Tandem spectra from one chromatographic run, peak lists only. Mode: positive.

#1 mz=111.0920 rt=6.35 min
110.070 55
110.120 3
111.065 21
111.091 100

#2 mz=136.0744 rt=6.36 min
84.106 100

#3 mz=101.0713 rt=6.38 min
79.949 26
101.072 100

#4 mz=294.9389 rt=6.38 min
90.976 27
95.086 19
128.165 17
137.077 14
138.026 13
158.964 40
158.988 22
172.098 18
226.952 100
227.954 19
235.215 20
238.114 20
239.122 20
247.241 15
249.146 17
249.184 15
293.098 13
293.150 17

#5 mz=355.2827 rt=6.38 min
124.089 11
130.096 10
133.086 11
158.969 10
176.080 11
183.992 10
221.013 11
226.948 15
268.207 9
284.953 9
295.219 10
311.170 11
353.078 9
353.130 10
353.168 10
353.354 20
353.411 13
355.284 100

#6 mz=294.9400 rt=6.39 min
82.030 18
90.977 54
127.022 16
157.131 14
158.918 16
158.964 100
175.100 14
209.118 16
213.128 14
226.129 14
226.952 91
229.021 20
235.120 15
236.173 16
249.146 37
261.111 13
265.246 15
293.143 13

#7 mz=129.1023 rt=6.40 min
87.045 12
111.051 15
129.102 100

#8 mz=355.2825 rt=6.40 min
82.945 12
95.090 14
97.099 14
115.094 13
126.087 15
135.004 14
150.127 14
168.135 15
187.090 18
217.084 15
218.921 24
230.996 16
285.073 13
319.822 12
336.325 12
337.201 14
353.354 49
355.284 100

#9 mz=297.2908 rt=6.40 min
89.062 100
90.977 94
97.103 96
103.866 89
109.102 80
127.118 96
151.037 69
156.177 74
161.016 69
161.045 67
184.891 74
185.118 71
205.093 80
214.128 91
225.144 67
227.957 81
228.965 81
295.274 73

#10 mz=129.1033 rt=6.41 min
88.078 11
129.103 100

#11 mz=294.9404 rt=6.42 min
90.978 100
156.994 23
158.965 62
161.020 22
161.131 27
182.899 24
197.993 26
202.134 18
226.803 19
226.952 78
227.135 20
248.136 39
249.141 25
252.285 31
261.265 20
279.146 26
279.213 21
293.137 23

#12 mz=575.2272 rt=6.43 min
138.974 28
162.874 29
219.140 25
226.946 63
261.111 100
270.067 22
279.120 23
285.139 27
288.949 36
336.931 26
337.108 76
338.114 71
339.285 25
441.303 28
442.774 32
462.749 25
572.456 23
573.405 27

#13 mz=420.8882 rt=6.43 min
90.978 30
177.166 42
195.123 37
202.108 32
215.071 26
216.925 100
218.923 61
226.951 80
252.231 30
254.094 36
283.167 40
284.138 34
305.251 28
307.004 28
349.163 36
354.894 48
418.272 26
419.286 31

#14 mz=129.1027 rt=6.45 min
86.096 9
118.966 9
129.104 100

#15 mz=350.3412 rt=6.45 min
90.976 13
97.101 12
107.082 13
107.967 14
109.102 12
123.040 9
125.128 11
131.075 11
149.132 12
158.965 14
164.115 12
212.206 11
216.920 17
226.949 10
281.136 10
306.272 10
322.324 10
350.344 100

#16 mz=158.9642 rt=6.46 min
89.009 20
90.977 100
91.064 6
91.977 11
158.965 15

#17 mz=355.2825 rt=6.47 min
80.947 12
112.073 9
137.133 10
158.961 12
175.107 9
183.913 9
203.178 13
215.252 9
218.920 13
221.007 9
224.208 9
226.955 11
285.298 10
289.139 9
295.301 12
337.332 9
353.352 21
355.283 100

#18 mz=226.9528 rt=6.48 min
74.923 6
83.088 7
90.977 100
97.070 6
104.994 8
108.988 5
127.108 6
140.992 6
149.062 11
158.965 40
167.088 6
170.077 5
171.095 6
172.098 6
186.101 5
209.157 13
209.867 8
226.957 16

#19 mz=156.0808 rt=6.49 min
115.090 14
137.100 15
156.081 100

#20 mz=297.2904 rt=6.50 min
80.947 46
90.125 48
90.977 100
95.086 53
147.067 76
161.017 49
162.998 48
184.888 93
225.795 56
232.982 19
238.096 53
250.189 53
252.872 44
267.199 63
281.140 56
295.138 29
295.281 49
297.291 40

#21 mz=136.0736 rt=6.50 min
135.008 22
135.075 31
136.020 38
136.076 100
136.090 49
136.109 62

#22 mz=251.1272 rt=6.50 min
82.949 20
85.099 19
108.078 28
170.132 13
172.098 18
184.883 17
184.983 11
191.073 12
193.126 15
195.076 13
204.956 26
207.125 17
207.157 20
216.216 2
223.090 17
223.197 3
233.140 14
251.125 100

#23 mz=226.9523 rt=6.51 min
90.977 100
91.983 10
99.973 10
113.050 9
117.985 8
143.098 11
149.062 8
151.116 8
158.966 98
178.115 9
186.989 9
187.939 10
188.128 8
191.147 13
192.158 8
209.159 21
210.089 13
226.952 23

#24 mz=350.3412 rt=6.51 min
90.994 9
97.102 8
114.094 8
128.142 8
140.106 7
151.097 8
154.058 8
209.188 8
218.911 8
221.005 7
223.099 7
253.233 8
268.116 7
291.196 7
321.323 14
333.312 7
334.403 8
350.343 100

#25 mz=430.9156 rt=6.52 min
82.943 17
90.982 19
133.086 19
135.006 22
155.061 23
158.965 36
161.017 20
226.953 100
243.101 21
300.159 21
323.038 17
327.225 18
358.325 18
362.931 20
365.145 18
375.110 17
429.234 21
429.320 30

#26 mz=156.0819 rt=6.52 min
92.030 2
97.042 12
144.969 17
156.080 100

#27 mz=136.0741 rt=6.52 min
94.067 51
119.063 58
136.077 100

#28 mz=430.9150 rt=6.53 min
90.978 22
158.963 92
177.113 23
179.971 25
218.919 21
225.069 21
226.953 100
226.992 22
227.955 20
290.171 21
294.941 22
365.135 32
377.284 26
382.827 20
395.297 24
415.264 33
416.241 21
429.315 61

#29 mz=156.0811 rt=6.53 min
113.075 31
114.105 25
156.081 100

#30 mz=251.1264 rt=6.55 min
80.947 31
82.945 24
121.159 21
123.102 23
125.097 21
138.976 16
144.056 18
147.090 17
167.994 24
169.119 19
183.097 16
184.888 19
184.975 16
190.099 15
192.121 21
210.994 21
212.133 20
251.126 100

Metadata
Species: Homo sapiens
Instrument: maXis (Bruker Daltonics maXis series)
Preparation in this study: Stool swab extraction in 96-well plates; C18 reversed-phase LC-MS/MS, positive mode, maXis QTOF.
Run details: material: human stool
Dataset: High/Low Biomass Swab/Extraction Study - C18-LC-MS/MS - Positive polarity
